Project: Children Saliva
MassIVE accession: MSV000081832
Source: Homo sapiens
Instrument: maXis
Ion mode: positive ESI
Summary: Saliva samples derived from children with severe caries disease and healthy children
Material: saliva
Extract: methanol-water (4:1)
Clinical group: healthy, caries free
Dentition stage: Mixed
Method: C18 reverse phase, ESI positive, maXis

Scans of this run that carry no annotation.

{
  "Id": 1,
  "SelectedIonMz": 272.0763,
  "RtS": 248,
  "data": [[113.0930, 47], [131.0604, 56], [150.0735, 6], [166.0322, 42], [167.0115, 100], [185.0290, 41], [187.0196, 64], [210.0466, 32], [214.0438, 27], [231.0869, 30], [236.2659, 38], [249.8906, 30], [252.0640, 70], [253.0162, 47], [270.0812, 53]]
}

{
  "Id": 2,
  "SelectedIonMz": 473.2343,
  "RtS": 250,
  "data": [[141.0250, 12], [177.0877, 24], [187.0175, 8], [216.1309, 12], [272.9911, 2], [327.1337, 11], [336.8635, 10], [350.2332, 8], [383.3293, 2], [391.1028, 10], [394.2214, 7], [412.1955, 6], [416.1495, 10], [429.2427, 13], [473.2313, 100]]
}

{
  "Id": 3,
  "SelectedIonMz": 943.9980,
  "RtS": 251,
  "data": [[187.1213, 7], [224.9299, 4], [252.8472, 7], [371.0261, 13], [374.0908, 9], [388.2251, 5], [392.7832, 8], [426.8371, 8], [452.9486, 12], [506.0705, 7], [585.8173, 6], [586.8422, 14], [686.6812, 8], [762.7824, 7], [830.4624, 2], [844.1150, 6], [856.8644, 12], [877.9322, 5], [883.0820, 9], [918.1489, 7], [918.7785, 7], [924.1550, 8], [943.9902, 100]]
}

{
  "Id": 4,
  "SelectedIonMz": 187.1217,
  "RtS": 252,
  "data": [[100.0656, 18], [130.1219, 19], [142.0846, 13], [145.1025, 10], [145.9303, 18], [148.0636, 14], [163.0919, 11], [163.9514, 15], [165.8806, 6], [181.1240, 13], [187.1224, 100]]
}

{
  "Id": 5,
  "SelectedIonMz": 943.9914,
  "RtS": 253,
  "data": [[255.1275, 28], [348.9768, 8], [413.9843, 8], [454.7270, 30], [474.2548, 23], [480.0980, 12], [501.1742, 26], [503.2309, 22], [587.2439, 8], [627.9210, 20], [668.6486, 30], [680.9800, 26], [741.2034, 23], [742.1807, 33], [749.8163, 27], [762.0886, 6], [788.9183, 21], [829.8453, 8], [883.5267, 12], [888.9464, 14], [944.0051, 100]]
}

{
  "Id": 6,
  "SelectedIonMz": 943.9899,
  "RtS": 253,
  "data": [[253.9164, 10], [333.0461, 12], [379.9564, 10], [414.8066, 10], [478.0348, 17], [563.0107, 22], [563.2941, 16], [566.8011, 13], [570.8873, 22], [596.8181, 16], [605.9725, 9], [608.1313, 3], [622.0551, 7], [623.8262, 7], [652.5424, 8], [661.1710, 17], [682.1565, 16], [684.9894, 12], [704.0291, 11], [709.1378, 12], [826.8275, 6], [828.9332, 16], [906.9711, 10], [920.4693, 12], [943.9938, 100]]
}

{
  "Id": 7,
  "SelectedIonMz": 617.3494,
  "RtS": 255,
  "data": [[132.0000, 7], [165.0877, 48], [166.0802, 7], [177.0895, 47], [178.0891, 8], [178.8532, 6], [195.0980, 73], [196.1068, 7], [197.0990, 7], [207.0975, 100], [208.1070, 6], [225.1086, 6], [239.1205, 9], [271.1540, 24], [273.1543, 6], [283.1495, 47], [289.1610, 9], [327.1892, 7], [359.2005, 50], [359.2563, 6], [411.9795, 7], [464.2796, 7], [532.8513, 9], [585.2556, 8], [585.3247, 72], [586.3167, 18], [587.3292, 9], [593.9759, 8]]
}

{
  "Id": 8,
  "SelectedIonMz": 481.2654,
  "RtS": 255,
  "data": [[142.0951, 12], [163.0136, 16], [177.0863, 54], [191.0286, 10], [207.0973, 100], [208.0752, 8], [253.1385, 25], [260.9635, 14], [267.1290, 14], [283.1532, 79], [284.1494, 28], [329.1963, 19], [338.4135, 17], [343.1754, 50], [345.1535, 10], [359.1975, 68], [360.2097, 18], [376.7906, 10], [377.1003, 16], [377.1913, 7], [390.2036, 8], [410.1736, 10], [412.2240, 13], [416.8671, 7], [420.1700, 11], [439.1089, 14], [462.3078, 7], [477.9304, 7]]
}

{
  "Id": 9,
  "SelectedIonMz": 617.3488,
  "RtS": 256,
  "data": [[165.0862, 62], [166.0865, 12], [177.0863, 92], [178.0888, 46], [195.0980, 83], [196.0918, 14], [207.0975, 100], [209.0965, 19], [237.1108, 22], [239.1242, 18], [241.1393, 23], [269.1315, 16], [283.1490, 88], [285.1724, 33], [315.1796, 29], [316.1906, 22], [341.1027, 9], [359.2065, 57], [377.2006, 18], [379.0185, 14], [383.1268, 14], [422.7735, 16], [427.0121, 16], [438.9661, 9], [485.0661, 20], [574.1530, 17], [585.3226, 85], [586.3372, 26]]
}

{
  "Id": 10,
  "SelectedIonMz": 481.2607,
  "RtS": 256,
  "data": [[177.0894, 38], [207.0994, 100], [223.1228, 14], [223.9301, 11], [226.1089, 19], [253.0316, 15], [253.1409, 30], [257.1351, 14], [267.1247, 24], [269.2813, 13], [283.1135, 12], [283.1539, 11], [284.1562, 20], [329.2256, 20], [343.1656, 20], [359.2084, 42], [380.8419, 11], [413.8639, 13], [415.1436, 7], [445.5098, 10], [479.2883, 13]]
}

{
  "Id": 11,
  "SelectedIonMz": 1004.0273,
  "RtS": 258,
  "data": [[139.0011, 15], [306.8923, 13], [432.1870, 19], [470.1653, 27], [566.9512, 15], [568.6528, 12], [657.8424, 25], [667.9282, 10], [677.8083, 9], [678.9136, 14], [721.3950, 10], [771.7051, 11], [812.8168, 8], [828.8382, 11], [837.2151, 13], [862.9560, 15], [900.3226, 19], [923.6027, 4], [943.9209, 8], [943.9987, 100], [944.8439, 6], [944.9957, 68], [945.9995, 20], [947.2032, 5], [950.0890, 4], [953.3969, 10], [957.9833, 12], [967.1741, 11]]
}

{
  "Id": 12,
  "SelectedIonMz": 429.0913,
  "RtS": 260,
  "data": [[85.0340, 8], [97.0629, 7], [103.0538, 5], [120.0792, 7], [131.0670, 12], [135.0708, 5], [140.0210, 7], [151.0426, 6], [164.1115, 7], [166.0273, 6], [167.0148, 33], [168.0130, 5], [184.0414, 14], [193.0984, 5], [217.1089, 5], [228.0641, 5], [244.0635, 9], [286.0795, 6], [313.2159, 7], [350.0345, 5], [352.0494, 6], [364.9230, 6], [367.0789, 13], [386.9420, 6], [387.0872, 5], [407.0224, 6], [409.0901, 5], [429.0947, 100]]
}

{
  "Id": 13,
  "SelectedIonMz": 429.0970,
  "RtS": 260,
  "data": [[120.0794, 2], [131.0652, 3], [162.0893, 5], [166.0291, 2], [167.0147, 33], [184.0449, 10], [186.0460, 3], [202.0403, 5], [224.0998, 3], [226.0614, 6], [228.0373, 3], [244.0495, 5], [266.0725, 3], [340.9404, 4], [354.8880, 3], [367.0756, 6], [368.0815, 3], [370.7577, 3], [386.8657, 3], [389.0079, 2], [406.0338, 2], [409.0838, 4], [409.1941, 2], [409.8343, 3], [410.1058, 2], [415.1478, 2], [427.2367, 3], [429.0940, 100]]
}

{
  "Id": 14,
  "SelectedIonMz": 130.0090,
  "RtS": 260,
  "data": [[86.0193, 22], [128.0596, 27], [130.0103, 100]]
}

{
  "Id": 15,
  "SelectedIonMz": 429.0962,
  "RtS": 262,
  "data": [[149.0634, 6], [167.0152, 12], [184.0518, 5], [244.0629, 13], [265.1254, 5], [269.1342, 4], [291.7901, 5], [307.0216, 5], [315.2018, 3], [327.9145, 4], [343.2400, 6], [349.9920, 6], [350.0490, 4], [368.0870, 7], [369.1667, 5], [369.2216, 4], [371.9980, 3], [387.9474, 5], [391.0224, 4], [402.8863, 4], [406.0185, 4], [409.0739, 6], [409.0999, 6], [411.3788, 5], [427.1028, 4], [427.2029, 3], [427.3056, 4], [429.0949, 100]]
}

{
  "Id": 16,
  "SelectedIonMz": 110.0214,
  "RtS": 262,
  "data": [[89.5062, 21], [97.5138, 18], [98.5123, 100], [99.0126, 14], [108.4930, 3]]
}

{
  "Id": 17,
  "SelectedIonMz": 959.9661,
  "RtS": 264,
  "data": [[175.0311, 27], [253.2250, 26], [259.0655, 43], [300.0779, 18], [362.2267, 27], [371.2118, 21], [376.8097, 21], [466.9711, 22], [480.9031, 11], [502.5838, 20], [509.8191, 35], [567.2180, 33], [594.0610, 25], [644.8101, 24], [655.6632, 33], [669.3548, 15], [693.9018, 17], [712.1492, 13], [716.9344, 15], [816.4398, 10], [827.4095, 24], [838.7137, 15], [862.8771, 14], [885.4602, 5], [898.7890, 15], [922.6926, 21], [955.5983, 14], [959.9681, 100]]
}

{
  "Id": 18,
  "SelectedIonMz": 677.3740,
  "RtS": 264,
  "data": [[163.0735, 31], [169.0497, 21], [177.0869, 44], [178.0832, 26], [207.0977, 52], [208.1079, 24], [228.1147, 18], [239.1193, 26], [253.1321, 17], [256.1022, 27], [257.8976, 22], [269.1234, 21], [270.1426, 19], [283.1512, 100], [284.1495, 18], [321.8470, 18], [345.1931, 26], [346.1925, 23], [360.2233, 16], [426.9942, 16], [583.3173, 20], [590.5437, 18], [594.1258, 15], [613.3134, 48], [615.3401, 18], [630.9013, 21], [645.3444, 43], [658.9842, 20]]
}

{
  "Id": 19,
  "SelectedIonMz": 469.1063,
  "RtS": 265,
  "data": [[177.0857, 15], [208.8548, 3], [283.0725, 9], [283.0928, 9], [285.7296, 7], [288.8971, 9], [299.0150, 9], [302.9957, 18], [332.8135, 11], [391.8073, 8], [396.9467, 9], [409.0570, 18], [449.0059, 10], [469.1065, 100]]
}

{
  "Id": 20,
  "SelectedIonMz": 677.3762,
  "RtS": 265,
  "data": [[177.0903, 49], [207.0989, 100], [269.1360, 23], [283.1589, 45], [284.1584, 17], [301.1641, 22], [317.1885, 22], [329.1906, 18], [333.1877, 16], [345.1831, 17], [348.2239, 16], [359.2071, 29], [399.2024, 16], [403.1797, 15], [451.1349, 20], [499.7474, 20], [506.2443, 14], [551.2922, 17], [564.9601, 14], [583.3179, 19], [583.3486, 18], [613.3214, 15], [615.3395, 35], [627.3377, 20], [645.3288, 17], [654.5606, 15], [659.3490, 18], [668.2643, 19]]
}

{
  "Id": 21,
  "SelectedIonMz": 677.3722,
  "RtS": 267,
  "data": [[107.9617, 26], [130.0682, 29], [163.0744, 20], [177.0865, 39], [193.0861, 42], [193.1257, 30], [207.1026, 39], [207.1317, 35], [270.1341, 46], [283.1450, 100], [313.1552, 29], [343.2310, 24], [377.2353, 25], [406.1353, 26], [409.1682, 22], [445.2180, 23], [475.2190, 25], [521.2736, 23], [551.2850, 22], [553.2780, 26], [583.3005, 78], [614.2999, 29], [615.3210, 30], [616.7224, 21], [629.5654, 22], [645.3514, 44], [646.3588, 39], [659.3501, 24]]
}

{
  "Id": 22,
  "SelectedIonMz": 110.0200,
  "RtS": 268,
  "data": [[87.5065, 20], [89.5055, 52], [97.5134, 22], [98.5108, 100]]
}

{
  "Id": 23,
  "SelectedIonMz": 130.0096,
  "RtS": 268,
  "data": [[85.0646, 34], [97.0079, 25], [130.0113, 100]]
}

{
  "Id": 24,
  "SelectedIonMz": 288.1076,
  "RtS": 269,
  "data": [[103.0534, 8], [131.0594, 9], [167.0175, 26], [168.0175, 2], [169.1024, 7], [184.0121, 8], [184.0399, 23], [185.9422, 3], [187.0238, 17], [187.1143, 11], [188.0475, 8], [204.1389, 7], [205.1402, 8], [220.1252, 9], [220.1971, 3], [226.2192, 6], [239.1069, 9], [243.1314, 4], [268.1018, 37], [268.2968, 7], [284.0912, 10], [286.1118, 12], [288.1056, 100]]
}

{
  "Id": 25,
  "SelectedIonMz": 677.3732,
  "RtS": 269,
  "data": [[163.0736, 63], [177.0831, 42], [182.0276, 24], [190.9871, 23], [206.1368, 26], [207.0983, 100], [211.1349, 21], [223.1290, 23], [225.1095, 30], [239.1230, 40], [264.8684, 24], [268.1310, 18], [269.0194, 24], [283.1447, 94], [315.1793, 40], [344.8442, 26], [345.1927, 24], [359.2015, 37], [360.1963, 20], [412.0175, 22], [413.1072, 23], [475.2198, 22], [551.2635, 21], [613.3117, 30], [616.3271, 21], [621.9536, 24], [645.3655, 34], [646.3497, 30]]
}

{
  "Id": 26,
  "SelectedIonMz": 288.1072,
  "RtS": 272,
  "data": [[85.0638, 12], [139.0977, 13], [142.0172, 12], [155.0185, 8], [167.0131, 14], [167.0229, 15], [168.0178, 12], [175.0574, 11], [203.0018, 13], [205.7853, 5], [206.0256, 6], [257.2304, 10], [268.1038, 22], [269.2183, 13], [271.1722, 14], [271.8217, 4], [288.1074, 100]]
}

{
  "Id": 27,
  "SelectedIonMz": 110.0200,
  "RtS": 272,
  "data": [[89.5088, 36], [90.0121, 20], [97.5123, 22], [98.5109, 100], [99.6172, 2], [107.5178, 17]]
}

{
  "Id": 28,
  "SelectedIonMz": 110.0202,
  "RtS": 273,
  "data": [[77.9971, 31], [87.0044, 100], [96.0082, 28], [98.9457, 6], [99.0153, 49], [108.0163, 38], [110.0221, 38]]
}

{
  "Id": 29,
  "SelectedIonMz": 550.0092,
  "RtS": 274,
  "data": [[115.9566, 37], [134.0921, 55], [186.1093, 32], [268.9199, 7], [288.8175, 34], [321.9243, 41], [359.2095, 15], [359.8445, 19], [363.0340, 34], [396.4636, 54], [398.7065, 24], [401.1617, 29], [408.0906, 28], [429.1281, 30], [465.1383, 20], [478.2392, 35], [485.0483, 23], [489.1004, 17], [526.9934, 100], [529.0092, 41], [529.8468, 5], [538.4949, 30], [543.9508, 22]]
}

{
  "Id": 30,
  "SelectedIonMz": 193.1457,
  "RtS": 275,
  "data": [[82.0636, 5], [83.0715, 100], [84.0793, 43], [97.0808, 6], [121.1013, 17], [135.0450, 20], [138.1268, 60], [174.9521, 22]]
}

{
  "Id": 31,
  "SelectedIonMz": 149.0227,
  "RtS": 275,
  "data": [[78.9992, 32], [149.0226, 100]]
}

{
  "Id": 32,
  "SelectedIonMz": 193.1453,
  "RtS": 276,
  "data": [[82.0262, 18], [82.0638, 21], [83.0735, 100], [84.0771, 19], [101.0824, 17], [117.0921, 24], [135.0395, 29], [138.1240, 14], [150.0887, 25], [164.0526, 19]]
}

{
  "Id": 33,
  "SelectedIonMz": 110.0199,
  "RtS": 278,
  "data": [[77.9973, 55], [87.0063, 72], [89.0060, 81], [89.9506, 26], [98.0126, 60], [99.9501, 100], [108.0088, 17], [110.0201, 60]]
}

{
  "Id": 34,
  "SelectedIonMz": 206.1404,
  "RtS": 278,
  "data": [[155.0845, 16], [162.0611, 12], [170.1171, 19], [190.0975, 21], [206.1402, 100]]
}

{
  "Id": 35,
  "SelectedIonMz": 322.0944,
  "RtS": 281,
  "data": [[91.0585, 4], [92.0563, 7], [167.0178, 21], [179.1146, 12], [186.0863, 4], [187.0210, 12], [245.1542, 11], [263.1189, 7], [266.0679, 6], [270.1427, 4], [284.0794, 5], [285.1533, 6], [298.0804, 7], [302.0840, 43], [303.1017, 10], [322.0929, 100]]
}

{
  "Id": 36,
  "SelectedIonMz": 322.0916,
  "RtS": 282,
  "data": [[137.0793, 12], [145.1000, 6], [163.0696, 12], [166.0699, 9], [167.0191, 15], [171.1335, 8], [174.9391, 16], [179.1295, 13], [181.1040, 8], [184.0167, 9], [184.0390, 8], [189.1559, 2], [198.0715, 7], [209.0958, 9], [210.0971, 6], [221.0929, 7], [221.1954, 3], [223.1140, 10], [244.1078, 10], [268.8515, 4], [289.2067, 9], [302.0838, 29], [320.1696, 7], [322.0870, 100]]
}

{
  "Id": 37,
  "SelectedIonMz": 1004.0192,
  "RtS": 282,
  "data": [[129.0532, 21], [333.1028, 18], [392.9789, 14], [421.2675, 28], [434.8203, 8], [453.0075, 18], [510.9454, 7], [575.1371, 8], [581.5330, 13], [634.3240, 11], [669.9479, 6], [744.5153, 10], [745.7199, 8], [802.0132, 11], [815.7878, 4], [909.2338, 4], [943.9840, 100], [944.0524, 13], [945.0213, 10], [960.9583, 9], [989.7671, 8]]
}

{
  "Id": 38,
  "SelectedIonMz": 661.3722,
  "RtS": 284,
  "data": [[163.0725, 27], [177.0880, 66], [207.1004, 36], [209.1084, 18], [232.0441, 17], [239.1220, 69], [240.1265, 29], [243.8429, 22], [283.1540, 45], [285.1370, 15], [285.1628, 17], [293.0415, 18], [315.1796, 58], [359.2009, 56], [462.8516, 18], [490.8139, 17], [491.9203, 18], [529.0127, 18], [537.2706, 17], [549.9342, 15], [597.3380, 18], [619.8141, 21], [623.8842, 17], [629.3508, 100], [630.3846, 32], [635.9609, 20], [641.9452, 17], [649.1005, 20]]
}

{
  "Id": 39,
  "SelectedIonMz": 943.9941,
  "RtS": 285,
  "data": [[283.0137, 7], [335.7936, 9], [339.8373, 11], [347.0186, 14], [425.7963, 11], [436.8130, 14], [450.1738, 11], [457.0584, 8], [512.8127, 5], [514.8758, 10], [579.8308, 12], [671.8173, 8], [744.8951, 11], [745.9373, 9], [755.2095, 11], [761.8516, 10], [778.1741, 16], [788.8387, 11], [814.5485, 12], [844.1597, 12], [943.9907, 100]]
}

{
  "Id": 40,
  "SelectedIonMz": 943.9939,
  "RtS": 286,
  "data": [[228.1163, 14], [252.1144, 14], [279.2316, 18], [299.8483, 11], [337.1964, 13], [355.1637, 16], [394.8506, 8], [411.1998, 14], [438.0103, 11], [478.0724, 11], [478.9391, 13], [482.8137, 19], [494.6597, 10], [503.2278, 8], [505.0055, 9], [523.9492, 18], [604.7879, 5], [644.2939, 20], [648.9474, 13], [651.3005, 9], [656.3752, 10], [673.0444, 9], [774.5823, 9], [775.1355, 9], [834.7105, 9], [905.3814, 18], [930.3826, 6], [943.9893, 100]]
}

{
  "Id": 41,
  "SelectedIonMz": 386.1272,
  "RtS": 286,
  "data": [[97.0657, 9], [155.1047, 5], [184.0831, 13], [214.9825, 13], [227.1868, 10], [229.1104, 29], [230.1177, 14], [231.1752, 19], [246.1070, 30], [289.1727, 9], [296.2166, 11], [304.9709, 12], [305.8355, 10], [310.8716, 9], [311.1612, 19], [320.1449, 15], [321.1667, 11], [340.1422, 10], [340.2483, 10], [351.2607, 14], [354.2034, 11], [384.3305, 10], [386.1314, 100]]
}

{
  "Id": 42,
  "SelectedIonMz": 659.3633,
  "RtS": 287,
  "data": [[163.0734, 45], [177.0877, 54], [207.0983, 100], [208.1065, 29], [239.1233, 26], [253.1324, 28], [260.2298, 26], [283.1523, 54], [284.1320, 33], [289.9807, 45], [323.2205, 17], [329.1862, 33], [346.1903, 35], [359.1982, 38], [422.9312, 20], [433.9448, 23], [441.5022, 26], [484.6624, 26], [522.1130, 21], [551.2613, 27], [579.7151, 27], [597.3322, 35], [604.2721, 25], [606.3854, 25], [620.0236, 13], [627.3533, 25], [627.6159, 25], [630.3503, 19]]
}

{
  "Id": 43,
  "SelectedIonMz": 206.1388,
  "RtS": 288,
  "data": [[97.0647, 20], [152.1140, 30], [152.9982, 18], [187.1067, 21], [188.1371, 18], [206.1417, 100]]
}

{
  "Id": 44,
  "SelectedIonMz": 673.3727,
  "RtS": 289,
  "data": [[177.0906, 50], [207.0937, 51], [208.1037, 26], [240.2450, 26], [261.8834, 19], [282.8638, 5], [283.1524, 37], [356.3790, 22], [359.1977, 100], [359.2466, 18], [370.0463, 14], [372.1654, 17], [401.9929, 19], [413.0153, 21], [420.1598, 15], [467.1125, 30], [475.1574, 26], [484.7706, 34], [503.1962, 10], [511.4707, 22], [576.7922, 9], [615.8559, 10], [635.3970, 17], [639.4336, 13], [656.0138, 7], [673.3807, 30]]
}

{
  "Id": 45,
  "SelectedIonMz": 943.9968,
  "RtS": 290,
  "data": [[83.0201, 21], [251.1127, 18], [324.7957, 5], [404.7570, 10], [443.9662, 6], [448.9110, 14], [564.2651, 14], [612.3987, 12], [701.7252, 4], [702.2479, 3], [749.7087, 7], [825.6733, 10], [831.6273, 7], [848.1575, 7], [886.8148, 7], [895.9474, 6], [920.6910, 7], [923.7846, 9], [926.6212, 6], [943.9965, 100]]
}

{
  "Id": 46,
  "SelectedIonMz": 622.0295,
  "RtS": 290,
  "data": [[133.0859, 3], [191.9574, 3], [225.9206, 3], [228.9081, 3], [236.1246, 3], [243.9411, 4], [245.9380, 4], [250.9137, 5], [255.0109, 3], [256.0289, 3], [265.9460, 3], [268.9835, 4], [287.9455, 8], [288.9382, 4], [290.9357, 4], [324.2365, 3], [334.2015, 3], [414.9634, 3], [468.9533, 3], [477.9997, 4], [478.9832, 3], [540.0095, 11], [549.2206, 3], [558.0226, 3], [560.0455, 4], [562.7332, 3], [603.1427, 4], [622.0287, 100]]
}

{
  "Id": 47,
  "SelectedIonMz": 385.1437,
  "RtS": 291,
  "data": [[173.0057, 16], [194.1478, 14], [272.9787, 19], [296.2014, 15], [329.1740, 22], [329.2164, 15], [342.2598, 10], [345.1153, 17], [350.3059, 16], [361.2437, 11], [379.2354, 5], [382.3213, 8], [383.1990, 14], [383.2604, 24], [385.1433, 100]]
}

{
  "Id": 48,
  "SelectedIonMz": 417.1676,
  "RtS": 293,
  "data": [[80.9475, 21], [149.0184, 21], [164.1487, 34], [167.0672, 6], [187.0255, 67], [189.1273, 22], [195.9468, 30], [201.0047, 33], [202.0333, 20], [202.0853, 38], [215.0446, 36], [243.1570, 27], [329.1191, 38], [345.1992, 17], [352.0929, 46], [358.3081, 27], [371.8620, 12], [373.8856, 30], [376.0992, 31], [385.1403, 38], [386.1427, 19], [389.8741, 11], [395.0916, 14], [401.1759, 18], [415.0116, 24], [415.2209, 16], [417.1717, 100]]
}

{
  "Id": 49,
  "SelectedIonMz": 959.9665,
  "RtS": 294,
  "data": [[303.1523, 30], [311.1641, 29], [315.1732, 14], [399.1682, 13], [538.0423, 31], [552.2857, 28], [586.0330, 16], [618.7969, 20], [633.1836, 21], [655.1737, 24], [697.3586, 13], [729.8537, 19], [759.7925, 22], [772.0366, 19], [850.7756, 13], [895.0657, 21], [897.4713, 17], [924.2429, 5], [927.0887, 28], [932.4426, 26], [959.9587, 100]]
}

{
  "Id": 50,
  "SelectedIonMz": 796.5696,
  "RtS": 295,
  "data": [[293.1874, 2], [302.1895, 4], [376.2582, 100], [377.2625, 24], [378.2629, 3], [398.2340, 2], [421.3166, 82], [422.3200, 16], [423.3186, 4]]
}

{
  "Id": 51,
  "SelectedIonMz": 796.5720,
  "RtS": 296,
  "data": [[293.1916, 3], [302.1892, 3], [376.2582, 95], [377.2612, 24], [394.2724, 2], [398.2385, 3], [421.2654, 3], [421.3175, 100], [422.3213, 31], [422.3905, 2], [423.3239, 5]]
}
